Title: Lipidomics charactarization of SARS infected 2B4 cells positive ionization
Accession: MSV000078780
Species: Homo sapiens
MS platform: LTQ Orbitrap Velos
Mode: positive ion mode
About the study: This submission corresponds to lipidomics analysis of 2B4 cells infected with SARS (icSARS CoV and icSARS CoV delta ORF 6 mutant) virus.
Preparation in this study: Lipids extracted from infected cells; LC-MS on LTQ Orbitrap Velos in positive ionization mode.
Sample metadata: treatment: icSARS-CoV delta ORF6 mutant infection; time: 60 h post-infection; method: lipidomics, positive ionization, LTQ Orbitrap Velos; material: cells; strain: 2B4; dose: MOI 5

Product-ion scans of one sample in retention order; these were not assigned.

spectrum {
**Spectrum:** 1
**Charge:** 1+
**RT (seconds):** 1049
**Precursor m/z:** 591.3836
208.1030 : 10
239.1068 : 18
252.1327 : 9
283.1505 : 9
296.1650 : 52
334.1977 : 15
339.2260 : 9
380.2541 : 10
383.2946 : 18
396.2196 : 9
410.2894 : 8
427.2741 : 49
440.3237 : 100
443.2674 : 12
457.2618 : 15
471.2808 : 9
484.3779 : 10
485.3586 : 28
500.3733 : 16
515.3751 : 46
528.3483 : 24
574.4094 : 34
}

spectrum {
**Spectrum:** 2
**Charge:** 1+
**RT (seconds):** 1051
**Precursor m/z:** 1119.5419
133.0644 : 9
135.0802 : 21
139.0728 : 10
147.0807 : 4
149.0957 : 2
151.0725 : 24
153.0881 : 7
165.0881 : 4
173.0959 : 11
189.0908 : 3
191.1050 : 4
203.1066 : 3
207.1012 : 3
209.1169 : 20
219.1016 : 4
221.1173 : 11
297.1492 : 3
325.1800 : 7
337.1783 : 6
493.2638 : 2
1075.5460 : 5
1119.5427 : 100
}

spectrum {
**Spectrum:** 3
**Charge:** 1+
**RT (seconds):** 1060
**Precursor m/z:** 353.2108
163.1245 : 2
175.0650 : 4
191.0448 : 5
213.0645 : 4
227.0730 : 6
241.0207 : 11
261.1675 : 3
269.1137 : 13
279.1299 : 3
283.0905 : 10
291.2096 : 2
296.2830 : 3
297.1123 : 100
307.1819 : 4
309.1983 : 4
311.1827 : 4
315.1682 : 13
317.2298 : 5
325.1747 : 9
334.2482 : 3
335.2356 : 52
336.2694 : 18
}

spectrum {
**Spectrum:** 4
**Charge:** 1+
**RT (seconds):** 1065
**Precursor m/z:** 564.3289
150.9666 : 13
165.0417 : 3
195.0117 : 3
209.0606 : 8
239.0109 : 3
247.1659 : 1
253.0997 : 2
283.0560 : 10
291.1864 : 6
297.1058 : 2
327.0819 : 3
335.2289 : 5
421.1656 : 100
423.2677 : 1
546.5294 : 3
547.3295 : 23
}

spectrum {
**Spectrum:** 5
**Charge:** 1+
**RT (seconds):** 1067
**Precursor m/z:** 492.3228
300.2185 : 1
351.2440 : 6
363.2426 : 1
380.2266 : 1
403.3063 : 5
417.3968 : 1
418.1510 : 2
419.2034 : 11
421.3848 : 2
422.2083 : 2
435.2743 : 4
436.1908 : 22
445.2992 : 1
446.2713 : 3
454.2404 : 2
456.3399 : 3
457.3053 : 5
473.2304 : 1
474.2910 : 20
475.2692 : 100
475.9282 : 6
483.6681 : 5
}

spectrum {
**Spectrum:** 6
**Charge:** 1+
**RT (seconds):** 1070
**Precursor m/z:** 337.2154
107.0551 : 6
145.0005 : 2
149.0356 : 6
201.0941 : 27
229.1151 : 5
231.0728 : 1
239.1226 : 1
240.2390 : 1
243.1071 : 2
253.1440 : 2
263.2068 : 2
267.1616 : 2
279.1576 : 4
280.2870 : 2
281.1404 : 100
295.1915 : 2
301.2465 : 8
302.2683 : 4
309.2031 : 13
318.3073 : 1
319.2541 : 31
320.2906 : 13
}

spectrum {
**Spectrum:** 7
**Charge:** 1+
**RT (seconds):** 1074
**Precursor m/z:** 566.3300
93.0698 : 1
109.0227 : 3
121.0646 : 33
122.0680 : 2
133.0855 : 3
135.0804 : 1
147.0802 : 6
149.0954 : 1
151.0154 : 14
152.0188 : 4
153.0124 : 100
153.0462 : 3
163.1113 : 1
165.0907 : 22
166.0940 : 1
191.1059 : 1
197.0387 : 4
209.1168 : 8
247.2050 : 17
285.0909 : 2
291.2312 : 16
292.2354 : 1
}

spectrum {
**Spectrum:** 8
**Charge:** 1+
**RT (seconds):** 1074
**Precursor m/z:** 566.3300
150.9381 : 2
152.9502 : 12
165.0038 : 3
196.9723 : 2
209.0305 : 8
241.0093 : 3
253.0695 : 1
285.0538 : 10
291.1826 : 5
297.1019 : 2
329.0655 : 3
335.2115 : 4
421.1834 : 2
422.1690 : 7
423.1297 : 100
536.4459 : 1
548.4695 : 2
549.2928 : 26
}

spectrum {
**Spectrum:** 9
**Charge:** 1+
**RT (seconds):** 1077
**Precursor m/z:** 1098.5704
285.1118 : 1
419.2931 : 9
459.2025 : 1
545.3018 : 1
569.3606 : 23
703.3652 : 88
765.6092 : 3
812.3832 : 2
813.5361 : 5
853.5280 : 10
947.5260 : 6
977.4626 : 1
983.4420 : 1
987.5151 : 100
988.4388 : 3
1013.4651 : 2
1035.4071 : 2
1062.6307 : 2
1063.5654 : 2
1068.7357 : 2
1080.7036 : 3
1081.5305 : 2
}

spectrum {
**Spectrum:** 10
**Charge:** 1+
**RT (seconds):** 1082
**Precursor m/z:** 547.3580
252.1615 : 7
290.2065 : 9
292.1762 : 6
339.2307 : 12
352.2729 : 10
353.2925 : 7
357.2559 : 5
366.2875 : 12
371.2831 : 8
378.2301 : 29
383.2514 : 31
396.2939 : 49
399.2632 : 18
413.2757 : 20
424.3095 : 18
427.2800 : 14
440.4007 : 10
441.3528 : 83
456.3487 : 9
471.3496 : 100
484.3466 : 31
530.3820 : 21
}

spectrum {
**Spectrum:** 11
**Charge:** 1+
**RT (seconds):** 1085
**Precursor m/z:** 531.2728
117.0611 : 4
119.0633 : 12
133.0695 : 11
209.1025 : 4
235.1545 : 24
243.1103 : 11
261.1223 : 4
279.1259 : 6
291.2482 : 5
307.1482 : 23
335.2794 : 4
373.2014 : 15
387.2478 : 34
388.2657 : 8
389.3419 : 100
390.3055 : 61
390.9315 : 3
397.2183 : 17
411.2022 : 34
512.3891 : 11
513.3904 : 50
514.3963 : 14
}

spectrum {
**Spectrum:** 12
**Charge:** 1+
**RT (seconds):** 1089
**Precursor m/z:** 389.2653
129.0417 : 17
130.0541 : 1
315.1983 : 100
315.8406 : 5
319.1699 : 8
333.1603 : 6
343.2098 : 10
371.2405 : 1
}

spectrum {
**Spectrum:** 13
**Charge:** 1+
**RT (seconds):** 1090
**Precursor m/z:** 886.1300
97.1013 : 7
104.8512 : 3
107.0848 : 5
109.1010 : 5
125.0960 : 19
135.0800 : 4
148.1826 : 3
153.0913 : 5
200.9066 : 3
252.2034 : 3
272.8828 : 3
338.1505 : 3
340.0045 : 100
341.0076 : 26
341.9998 : 61
359.1762 : 4
424.0058 : 3
515.8871 : 3
519.2844 : 4
530.1069 : 3
537.9166 : 3
591.5289 : 3
}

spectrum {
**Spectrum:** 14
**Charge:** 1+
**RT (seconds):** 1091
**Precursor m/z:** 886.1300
283.0450 : 1
339.9622 : 13
341.0172 : 4
342.0292 : 11
484.1042 : 2
510.0979 : 80
511.1065 : 28
512.0845 : 100
512.9345 : 2
528.1116 : 8
529.2437 : 4
530.1214 : 8
574.4283 : 3
625.6568 : 2
701.6729 : 2
867.4932 : 2
868.9925 : 21
}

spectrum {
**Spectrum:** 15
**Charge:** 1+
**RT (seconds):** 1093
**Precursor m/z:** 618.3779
235.0747 : 5
279.2131 : 4
289.1367 : 6
291.2629 : 6
305.2041 : 5
335.2737 : 5
349.3077 : 3
433.2101 : 7
461.2163 : 6
475.2216 : 7
477.4178 : 3
504.2343 : 3
531.2827 : 37
562.1868 : 3
572.3735 : 3
573.5368 : 3
582.5046 : 3
583.4288 : 7
588.4539 : 3
600.4018 : 25
601.4200 : 100
609.1129 : 4
}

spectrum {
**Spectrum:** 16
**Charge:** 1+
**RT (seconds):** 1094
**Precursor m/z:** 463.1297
196.9456 : 45
347.2897 : 10
361.2611 : 14
363.1646 : 12
375.3155 : 15
381.2368 : 27
389.1622 : 80
393.1089 : 20
403.2831 : 11
406.2287 : 14
407.2039 : 74
416.3259 : 17
417.2990 : 63
419.2806 : 16
420.2815 : 42
425.2676 : 9
427.3485 : 37
431.3633 : 58
435.3756 : 33
444.2982 : 19
445.2862 : 100
446.2118 : 35
}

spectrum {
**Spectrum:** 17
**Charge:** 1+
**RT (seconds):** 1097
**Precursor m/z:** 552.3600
163.9525 : 5
184.0247 : 53
185.0201 : 22
186.0116 : 14
411.2889 : 9
429.2911 : 5
482.3117 : 1
491.2736 : 2
496.3043 : 4
509.2755 : 100
510.3746 : 1
534.2861 : 9
535.2684 : 2
}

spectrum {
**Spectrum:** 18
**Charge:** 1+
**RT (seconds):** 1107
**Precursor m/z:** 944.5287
549.3930 : 69
680.5037 : 9
684.6973 : 12
692.9097 : 10
703.3765 : 73
759.5944 : 12
793.4938 : 64
797.9464 : 13
808.5976 : 26
814.4160 : 8
821.5823 : 10
833.5646 : 93
859.8047 : 11
881.5513 : 9
884.7042 : 11
898.5334 : 10
900.6594 : 12
908.6707 : 21
909.6370 : 11
926.5455 : 100
927.5181 : 62
934.6394 : 9
}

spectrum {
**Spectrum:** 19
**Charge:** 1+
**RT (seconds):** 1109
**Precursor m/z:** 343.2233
203.0438 : 4
223.0791 : 6
231.1839 : 6
233.1697 : 7
240.2621 : 9
243.1420 : 6
269.2335 : 7
282.3015 : 4
283.1672 : 8
285.2238 : 4
286.1835 : 6
287.1210 : 38
297.2751 : 11
299.1975 : 7
301.1879 : 6
307.2092 : 17
311.2234 : 5
313.1250 : 4
315.2081 : 100
324.2758 : 8
325.1901 : 100
326.9477 : 19
}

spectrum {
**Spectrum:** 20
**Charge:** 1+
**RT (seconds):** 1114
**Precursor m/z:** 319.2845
71.1000 : 1
89.0653 : 15
106.0494 : 1
107.1273 : 2
109.0751 : 2
123.1245 : 2
133.0578 : 20
135.0637 : 1
151.0772 : 100
169.2031 : 1
205.2086 : 1
207.2530 : 1
221.2180 : 2
235.2063 : 1
249.0984 : 4
257.2264 : 23
263.1577 : 3
273.2504 : 1
275.2383 : 1
283.1561 : 1
291.1753 : 1
301.2376 : 23
}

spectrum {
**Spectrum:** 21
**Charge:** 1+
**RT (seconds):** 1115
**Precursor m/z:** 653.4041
150.9566 : 10
183.9987 : 19
259.1141 : 13
291.2256 : 13
335.1034 : 37
341.2904 : 10
377.2243 : 17
391.1420 : 52
493.4285 : 18
509.3896 : 9
510.2879 : 12
511.3238 : 10
529.3585 : 13
530.4135 : 15
541.2433 : 9
593.4551 : 9
597.3386 : 72
618.4028 : 16
623.4539 : 10
635.3895 : 100
636.3929 : 57
637.3328 : 19
}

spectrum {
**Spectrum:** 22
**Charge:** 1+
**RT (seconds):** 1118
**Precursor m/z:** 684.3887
183.9894 : 14
340.9839 : 3
354.9920 : 2
419.2936 : 8
429.0816 : 12
475.2485 : 2
493.2376 : 3
573.3376 : 22
596.0915 : 2
625.4320 : 1
628.4280 : 1
638.2386 : 1
648.5581 : 1
649.4827 : 2
654.4453 : 1
665.6951 : 2
666.5756 : 12
667.3622 : 100
668.2853 : 2
669.0623 : 1
675.8215 : 1
}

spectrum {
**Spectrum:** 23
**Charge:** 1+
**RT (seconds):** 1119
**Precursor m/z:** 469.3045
333.2396 : 13
363.2500 : 4
369.2165 : 3
403.3173 : 2
415.3174 : 2
433.3277 : 100
469.3062 : 11
}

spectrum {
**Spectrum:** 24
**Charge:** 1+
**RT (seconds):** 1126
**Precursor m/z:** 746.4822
184.0225 : 77
291.2313 : 5
315.1329 : 3
335.2829 : 3
359.3430 : 3
451.3370 : 3
491.2932 : 4
543.3253 : 4
559.3304 : 4
561.2949 : 8
599.3114 : 51
605.5442 : 87
616.3282 : 3
617.3545 : 100
655.3922 : 56
673.3018 : 36
685.5281 : 5
703.4830 : 6
711.4550 : 54
728.2579 : 18
729.4880 : 42
730.9307 : 6
}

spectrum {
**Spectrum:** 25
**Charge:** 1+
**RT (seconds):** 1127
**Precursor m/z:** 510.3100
183.9837 : 7
247.0233 : 4
287.0894 : 1
341.1714 : 1
367.2520 : 23
368.2401 : 19
369.2516 : 100
453.2315 : 1
454.3051 : 1
474.2517 : 2
492.3336 : 10
493.3095 : 6
}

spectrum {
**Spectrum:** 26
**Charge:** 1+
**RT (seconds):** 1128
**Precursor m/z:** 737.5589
183.9888 : 16
263.1595 : 51
435.2102 : 12
453.1736 : 18
477.4581 : 16
495.4240 : 19
595.3959 : 12
608.3760 : 12
639.5435 : 38
645.0549 : 12
677.3290 : 70
679.4742 : 12
681.3444 : 23
682.0555 : 11
688.3300 : 14
691.4075 : 23
701.5015 : 75
702.5001 : 33
703.2765 : 14
707.5519 : 17
719.3314 : 100
720.3875 : 86
}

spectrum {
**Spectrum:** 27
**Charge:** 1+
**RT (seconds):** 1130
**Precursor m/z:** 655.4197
91.0517 : 5
97.1325 : 6
177.0991 : 5
184.0730 : 100
185.0771 : 23
217.1420 : 5
219.1741 : 19
259.1698 : 15
269.9935 : 6
298.3106 : 24
324.3071 : 10
333.2358 : 8
360.9406 : 6
369.1799 : 7
519.2660 : 9
543.1914 : 14
580.8839 : 27
596.9160 : 38
599.2507 : 7
614.9256 : 8
637.9775 : 57
643.5902 : 6
}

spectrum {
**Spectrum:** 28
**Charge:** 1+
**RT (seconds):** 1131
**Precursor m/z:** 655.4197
184.0082 : 22
185.0529 : 4
259.1275 : 16
298.2574 : 10
315.2303 : 3
340.3057 : 2
341.2505 : 4
377.2481 : 2
519.3354 : 4
543.2488 : 3
581.2797 : 12
595.2701 : 5
596.9408 : 6
599.3099 : 51
600.2808 : 5
609.4301 : 2
619.4164 : 3
620.3541 : 4
625.6606 : 6
637.3877 : 100
638.1280 : 33
646.6128 : 2
}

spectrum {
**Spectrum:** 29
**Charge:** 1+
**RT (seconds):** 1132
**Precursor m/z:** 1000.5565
265.0767 : 7
325.1811 : 3
327.1941 : 4
339.8965 : 3
457.3155 : 7
475.2383 : 18
497.1501 : 1
531.1504 : 1
549.3113 : 100
569.3005 : 10
609.3673 : 3
741.3855 : 52
742.3474 : 2
759.3951 : 64
793.3885 : 12
833.4810 : 42
834.3167 : 2
964.4979 : 2
965.5088 : 24
981.9456 : 1
982.6663 : 5
983.6257 : 2
}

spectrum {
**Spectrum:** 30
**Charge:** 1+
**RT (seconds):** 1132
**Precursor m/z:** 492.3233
142.8307 : 5
151.0668 : 5
200.9488 : 5
303.2296 : 7
304.2307 : 11
307.1080 : 9
323.1017 : 9
324.1094 : 11
324.2156 : 7
331.1808 : 6
362.1593 : 11
365.2092 : 6
373.1906 : 33
375.8738 : 6
380.1697 : 16
385.3062 : 31
386.3096 : 100
403.1752 : 17
422.2826 : 9
422.6920 : 5
433.2305 : 6
456.3880 : 16
}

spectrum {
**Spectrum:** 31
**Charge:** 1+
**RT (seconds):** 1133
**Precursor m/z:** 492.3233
351.2709 : 2
385.2704 : 4
386.3702 : 5
401.3020 : 2
403.2766 : 4
418.3184 : 3
419.2852 : 5
421.2520 : 4
422.2775 : 4
435.2121 : 5
436.2240 : 25
446.3997 : 2
447.3741 : 2
455.4068 : 9
456.3462 : 16
457.2652 : 5
473.4853 : 2
474.3517 : 19
475.3103 : 100
476.1927 : 3
483.1989 : 2
483.9655 : 3
}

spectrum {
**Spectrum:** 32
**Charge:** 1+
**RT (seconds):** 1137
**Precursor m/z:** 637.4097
184.0244 : 2
188.0268 : 3
203.0536 : 9
219.1234 : 1
259.1207 : 100
260.1399 : 3
379.2296 : 2
419.2263 : 1
581.3584 : 17
}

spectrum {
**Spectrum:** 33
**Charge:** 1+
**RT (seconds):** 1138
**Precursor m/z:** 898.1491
93.0697 : 3
95.0854 : 1
97.0646 : 1
107.0853 : 1
111.1167 : 1
121.1010 : 15
131.0853 : 1
139.1114 : 15
149.0956 : 3
167.1061 : 2
177.0907 : 3
276.0426 : 1
340.0040 : 100
542.1236 : 4
}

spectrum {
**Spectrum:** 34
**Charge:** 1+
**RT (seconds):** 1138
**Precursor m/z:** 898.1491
339.9643 : 12
496.0992 : 2
506.1039 : 1
524.0927 : 100
524.7361 : 4
542.0781 : 11
881.0786 : 10
}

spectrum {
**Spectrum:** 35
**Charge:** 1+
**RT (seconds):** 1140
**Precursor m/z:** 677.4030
184.0088 : 31
377.2006 : 9
399.1806 : 6
617.4173 : 87
618.3619 : 5
621.3704 : 5
631.3632 : 4
647.5326 : 12
658.9012 : 7
659.5172 : 16
660.4454 : 100
}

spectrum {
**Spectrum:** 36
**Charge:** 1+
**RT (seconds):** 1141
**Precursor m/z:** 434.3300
124.9998 : 2
184.0732 : 2
263.1612 : 3
333.2395 : 55
334.2424 : 20
363.2497 : 10
364.2526 : 4
403.3173 : 4
404.3203 : 2
415.3180 : 4
416.3221 : 2
434.3318 : 100
}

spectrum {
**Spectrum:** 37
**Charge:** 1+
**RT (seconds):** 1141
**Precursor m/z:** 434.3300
322.9093 : 1
328.2955 : 2
333.2297 : 100
334.2383 : 44
346.3005 : 1
363.2457 : 60
364.2479 : 30
378.2537 : 2
403.3286 : 12
404.3026 : 14
415.3223 : 16
416.3082 : 24
417.2676 : 2
434.3292 : 20
}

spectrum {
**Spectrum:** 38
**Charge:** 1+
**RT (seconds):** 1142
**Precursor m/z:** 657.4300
260.1738 : 4
261.1998 : 3
298.3214 : 4
299.2130 : 6
341.2656 : 8
516.4188 : 3
521.3130 : 3
540.4229 : 5
583.3462 : 6
597.2917 : 8
598.0382 : 4
599.3865 : 7
601.3509 : 14
611.3921 : 11
621.3593 : 4
622.4431 : 7
623.4329 : 3
627.5154 : 21
637.5085 : 3
639.3061 : 100
640.1943 : 41
641.4080 : 3
}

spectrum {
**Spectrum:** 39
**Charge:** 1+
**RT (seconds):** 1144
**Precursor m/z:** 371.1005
91.0573 : 16
149.0447 : 2
167.0552 : 1
226.2509 : 1
266.9983 : 3
268.9776 : 9
281.0511 : 2
285.0090 : 100
287.1639 : 1
297.1465 : 1
299.0616 : 5
300.2328 : 2
301.2155 : 1
314.1869 : 2
315.1588 : 7
315.1916 : 2
325.2148 : 5
328.0829 : 2
339.0376 : 2
343.2261 : 2
353.2464 : 3
355.0694 : 39
}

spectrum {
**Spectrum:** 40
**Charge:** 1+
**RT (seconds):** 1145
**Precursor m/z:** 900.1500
339.9929 : 14
341.0893 : 4
341.9835 : 11
496.1425 : 2
498.1667 : 3
524.0984 : 81
525.1419 : 24
526.1111 : 100
527.0084 : 1
542.1636 : 8
543.1663 : 4
544.2205 : 10
864.6270 : 2
882.2798 : 7
883.1348 : 24
}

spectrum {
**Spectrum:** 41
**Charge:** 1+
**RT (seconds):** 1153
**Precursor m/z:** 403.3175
143.0589 : 2
233.1863 : 1
251.1369 : 29
303.2092 : 10
311.2895 : 1
315.2182 : 27
321.2278 : 4
329.2061 : 2
333.2229 : 100
334.2929 : 1
343.2386 : 3
347.1558 : 9
357.2748 : 1
367.2805 : 2
373.3855 : 2
385.2660 : 12
386.2497 : 1
}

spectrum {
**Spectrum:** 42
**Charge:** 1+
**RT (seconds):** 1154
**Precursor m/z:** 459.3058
219.0823 : 5
233.0854 : 3
264.0239 : 8
290.1574 : 26
292.1588 : 4
298.3356 : 4
308.2289 : 6
311.1405 : 31
325.1611 : 38
336.2134 : 4
339.1732 : 22
353.1573 : 13
366.2441 : 35
367.1831 : 5
383.2348 : 100
396.2425 : 74
399.2365 : 3
403.1786 : 60
413.2645 : 13
423.2211 : 6
441.2991 : 20
442.2589 : 37
}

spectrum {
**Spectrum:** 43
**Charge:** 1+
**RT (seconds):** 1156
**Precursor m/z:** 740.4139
173.0099 : 5
191.0383 : 1
289.1119 : 1
457.3140 : 3
475.2399 : 29
493.2732 : 3
519.3779 : 2
573.2833 : 11
589.3262 : 3
597.3451 : 2
599.6077 : 9
607.2858 : 5
642.5692 : 2
667.4330 : 1
681.5758 : 3
694.4655 : 1
697.5730 : 1
704.4226 : 8
705.3831 : 100
706.4105 : 1
722.5318 : 10
723.4016 : 37
}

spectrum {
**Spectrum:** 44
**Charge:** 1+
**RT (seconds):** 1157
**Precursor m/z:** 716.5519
97.1011 : 6
99.1168 : 2
111.1167 : 4
113.1323 : 1
117.0907 : 13
125.1324 : 1
127.1477 : 2
131.0699 : 4
133.0856 : 100
135.1014 : 2
141.1645 : 1
161.1163 : 1
175.0963 : 2
177.1117 : 23
184.0730 : 33
221.1372 : 3
285.2781 : 2
533.3809 : 2
656.9008 : 1
657.3734 : 1
}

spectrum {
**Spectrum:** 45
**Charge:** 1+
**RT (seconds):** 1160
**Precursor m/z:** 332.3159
86.0705 : 3
118.0480 : 4
122.0544 : 100
244.1779 : 4
261.1943 : 2
262.2214 : 2
270.3110 : 6
271.3011 : 4
272.1642 : 2
275.2050 : 2
276.2432 : 3
284.2863 : 91
285.0930 : 3
286.0977 : 1
288.3249 : 4
295.3166 : 2
296.2472 : 6
297.2698 : 2
304.2793 : 1
313.2561 : 6
314.3080 : 67
315.3383 : 8
}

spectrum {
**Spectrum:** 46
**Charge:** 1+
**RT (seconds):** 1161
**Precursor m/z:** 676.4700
119.0854 : 17
120.0887 : 4
133.0647 : 2
184.0730 : 100
259.1683 : 1
}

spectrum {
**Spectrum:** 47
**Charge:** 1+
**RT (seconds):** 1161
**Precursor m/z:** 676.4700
183.9914 : 59
279.1782 : 2
477.2188 : 6
491.3369 : 3
528.3804 : 2
529.3848 : 6
545.3390 : 16
546.2912 : 60
547.3139 : 72
563.2583 : 5
564.2740 : 22
584.3767 : 4
585.3918 : 16
601.5121 : 6
602.4543 : 50
603.3649 : 100
604.0200 : 7
620.4303 : 3
641.4451 : 34
657.8304 : 4
658.6744 : 21
659.4607 : 93
}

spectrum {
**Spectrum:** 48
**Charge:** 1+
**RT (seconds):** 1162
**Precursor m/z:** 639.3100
219.1742 : 77
259.1689 : 3
260.1726 : 3
337.0235 : 7
338.0268 : 6
339.0281 : 4
365.1954 : 3
393.0856 : 8
394.0891 : 11
395.0914 : 7
421.2579 : 4
470.1210 : 6
471.1232 : 6
525.1799 : 8
526.1835 : 37
527.1860 : 48
527.3000 : 15
581.2433 : 5
582.2462 : 49
583.2487 : 100
583.3618 : 25
639.3126 : 9
}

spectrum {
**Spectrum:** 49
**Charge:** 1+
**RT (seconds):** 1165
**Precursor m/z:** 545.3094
137.0416 : 2
183.0548 : 1
207.0903 : 1
209.1371 : 4
210.1995 : 1
235.0353 : 4
253.0584 : 4
263.2151 : 1
291.2454 : 2
309.1494 : 5
323.1423 : 6
387.2028 : 1
433.1104 : 7
471.2451 : 11
475.4248 : 2
485.3526 : 4
489.2480 : 40
510.4271 : 3
511.5085 : 1
517.3801 : 5
527.3024 : 100
528.3546 : 32
}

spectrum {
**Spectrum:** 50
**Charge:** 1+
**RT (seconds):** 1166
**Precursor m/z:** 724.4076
361.2488 : 36
364.2359 : 100
365.1998 : 2
457.3799 : 2
504.1083 : 2
583.4780 : 3
600.5881 : 5
601.5186 : 2
626.7100 : 3
637.4306 : 7
647.6000 : 2
664.3260 : 2
665.5465 : 2
668.4518 : 5
675.5934 : 2
681.4580 : 5
688.4030 : 4
689.4069 : 3
690.4673 : 7
692.6854 : 3
706.4550 : 27
707.5251 : 17
}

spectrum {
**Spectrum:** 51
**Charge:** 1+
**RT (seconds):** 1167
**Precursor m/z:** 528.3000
107.0494 : 1
149.0596 : 22
150.0630 : 2
159.0798 : 5
163.1116 : 100
163.1375 : 1
164.1152 : 15
177.1297 : 1
201.0908 : 3
203.0927 : 2
205.1221 : 8
249.1131 : 2
275.1653 : 2
305.1727 : 4
323.1833 : 2
365.1950 : 23
366.1976 : 7
471.1234 : 4
471.2368 : 9
472.1218 : 2
472.2411 : 5
528.3036 : 46
}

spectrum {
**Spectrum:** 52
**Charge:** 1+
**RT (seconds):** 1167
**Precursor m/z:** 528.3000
148.9752 : 4
159.0602 : 5
163.0627 : 9
201.0475 : 5
205.1059 : 7
219.0999 : 4
231.0842 : 7
249.0785 : 11
275.1530 : 3
287.1336 : 5
305.1584 : 14
306.1342 : 4
323.1704 : 4
365.1931 : 63
366.1803 : 18
387.2819 : 3
415.1601 : 2
453.2349 : 3
470.1721 : 3
471.2386 : 100
472.2211 : 36
510.3240 : 2
}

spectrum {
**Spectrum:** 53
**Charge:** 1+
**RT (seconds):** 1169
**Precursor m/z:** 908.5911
272.2902 : 25
534.2347 : 55
581.4400 : 18
635.2656 : 20
648.5234 : 100
659.4037 : 38
666.7507 : 23
691.6283 : 20
721.7681 : 23
743.4932 : 32
746.4939 : 23
789.3209 : 26
838.4878 : 22
844.9868 : 21
864.4551 : 21
871.4304 : 32
873.6808 : 78
886.1097 : 45
889.8470 : 44
890.5925 : 93
891.6708 : 75
899.0826 : 27
}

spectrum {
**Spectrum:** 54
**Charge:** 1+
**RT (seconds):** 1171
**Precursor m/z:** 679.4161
184.0175 : 17
401.2737 : 23
619.4615 : 17
623.4496 : 16
661.4752 : 25
662.4557 : 100
}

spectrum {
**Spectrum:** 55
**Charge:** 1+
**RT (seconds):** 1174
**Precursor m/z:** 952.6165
329.2075 : 14
380.4300 : 14
398.4253 : 8
427.2231 : 18
477.4146 : 15
515.1768 : 9
619.2641 : 12
622.2444 : 10
624.1837 : 11
725.6578 : 16
797.5618 : 12
833.4503 : 12
847.7167 : 8
880.8349 : 11
893.6202 : 12
896.8044 : 34
906.5402 : 19
916.6832 : 8
917.6417 : 22
923.0439 : 10
934.5567 : 44
935.6499 : 100
}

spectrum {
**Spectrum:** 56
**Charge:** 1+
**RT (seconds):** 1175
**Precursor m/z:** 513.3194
134.9686 : 10
173.1326 : 8
191.0248 : 15
209.0517 : 100
221.2031 : 8
241.0913 : 8
263.1231 : 5
265.1354 : 33
288.2882 : 4
341.1427 : 39
399.2891 : 4
415.2412 : 12
421.1947 : 11
439.2570 : 4
457.2116 : 49
467.2750 : 13
469.2487 : 20
477.4561 : 9
494.3818 : 11
495.3298 : 50
496.2715 : 34
504.1636 : 4
}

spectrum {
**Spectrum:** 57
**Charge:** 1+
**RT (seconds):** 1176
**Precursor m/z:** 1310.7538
557.0802 : 37
892.9186 : 37
928.5087 : 29
934.9249 : 29
970.3574 : 53
1017.1044 : 73
1094.5454 : 59
1127.7061 : 30
1225.6879 : 30
1248.7584 : 32
1250.5083 : 36
1270.9647 : 73
1292.9010 : 100
}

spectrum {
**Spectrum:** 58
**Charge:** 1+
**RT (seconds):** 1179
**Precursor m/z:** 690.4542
184.0072 : 8
341.6533 : 2
364.1348 : 3
505.2774 : 12
543.4091 : 10
549.5400 : 3
561.2499 : 98
562.3284 : 2
568.8015 : 2
569.5795 : 8
599.3772 : 19
615.7103 : 2
617.2919 : 100
618.2254 : 3
631.4562 : 7
655.5214 : 9
659.7108 : 2
660.5147 : 3
672.3853 : 17
673.4041 : 26
681.4755 : 39
682.1680 : 10
}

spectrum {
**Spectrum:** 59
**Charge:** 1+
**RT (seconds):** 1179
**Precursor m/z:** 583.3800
163.1116 : 6
219.1739 : 100
337.0230 : 4
338.0266 : 5
339.0278 : 5
365.1945 : 2
393.0852 : 3
394.0887 : 5
395.0911 : 7
470.1222 : 2
471.1221 : 6
526.1832 : 7
527.1856 : 26
527.2999 : 8
}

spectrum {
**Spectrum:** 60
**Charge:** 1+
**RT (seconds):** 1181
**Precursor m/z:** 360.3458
122.0143 : 3
233.2077 : 1
255.2225 : 9
256.2592 : 1
272.1261 : 1
298.2985 : 25
304.2728 : 100
305.0845 : 2
316.3144 : 1
324.3389 : 4
342.2577 : 23
343.2242 : 3
}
